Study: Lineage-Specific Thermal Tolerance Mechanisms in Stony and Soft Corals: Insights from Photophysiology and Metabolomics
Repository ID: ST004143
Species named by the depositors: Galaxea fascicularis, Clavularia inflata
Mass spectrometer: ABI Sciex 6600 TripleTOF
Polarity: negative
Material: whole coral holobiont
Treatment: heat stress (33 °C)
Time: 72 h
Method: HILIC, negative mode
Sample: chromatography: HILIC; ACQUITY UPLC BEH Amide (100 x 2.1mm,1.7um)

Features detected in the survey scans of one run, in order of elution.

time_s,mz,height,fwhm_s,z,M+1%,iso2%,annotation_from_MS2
23,617.437,2.8e4,6,-,-,-,
23,430.093,2.6e4,3,1,22,-,
24,519.369,6.5e5,3,1,31,11,C31H51O6-
24,591.425,3.9e5,3,1,38,59,
24,563.396,3.0e5,3,1,35,-,
24,321.208,9.1e4,3,1,17,-,
24,589.410,7.7e4,3,1,34,-,
24,675.093,7.2e4,4,1,27,60,
24,673.095,5.3e4,4,1,33,-,
24,663.483,3.3e4,3,1,35,-,
25,293.178,2.9e5,4,1,17,7,C14H29O4S-
25,291.162,2.4e5,4,2,31,-,
25,621.449,8.2e4,4,1,39,-,
25,608.432,7.1e4,3,-,-,-,
25,292.166,7.0e4,3,2,26,-,
25,651.447,4.7e4,4,1,32,-,
25,679.476,4.5e4,3,1,41,-,
25,298.001,3.5e4,4,-,-,-,
25,561.412,3.4e4,7,1,33,-,
25,447.275,2.9e4,3,1,25,-,
25,265.147,6.2e5,4,1,13,6,
25,465.301,5.3e5,4,1,30,10,
25,284.154,2.7e5,4,2,32,-,
25,493.332,1.8e5,4,1,33,11,
25,491.316,1.2e5,4,1,32,-,
25,477.301,8.7e4,4,1,28,-,
25,419.244,6.9e4,3,1,23,-,
25,479.313,6.1e4,3,1,28,-,
25,583.329,5.3e4,3,1,34,27,
25,285.154,4.8e4,4,2,19,-,
26,277.148,2.8e6,3,2,28,-,
26,555.299,7.9e5,3,1,32,16,
26,579.403,2.7e5,4,1,36,12,
26,565.389,1.9e5,4,1,33,12,
26,475.342,1.2e5,4,1,25,-,
26,577.279,9.6e4,3,1,27,12,
26,457.332,8.8e4,3,1,24,-,
26,569.313,6.6e4,3,1,31,17,
26,551.372,4.1e4,4,1,32,13,
26,263.131,3.3e4,4,2,21,-,
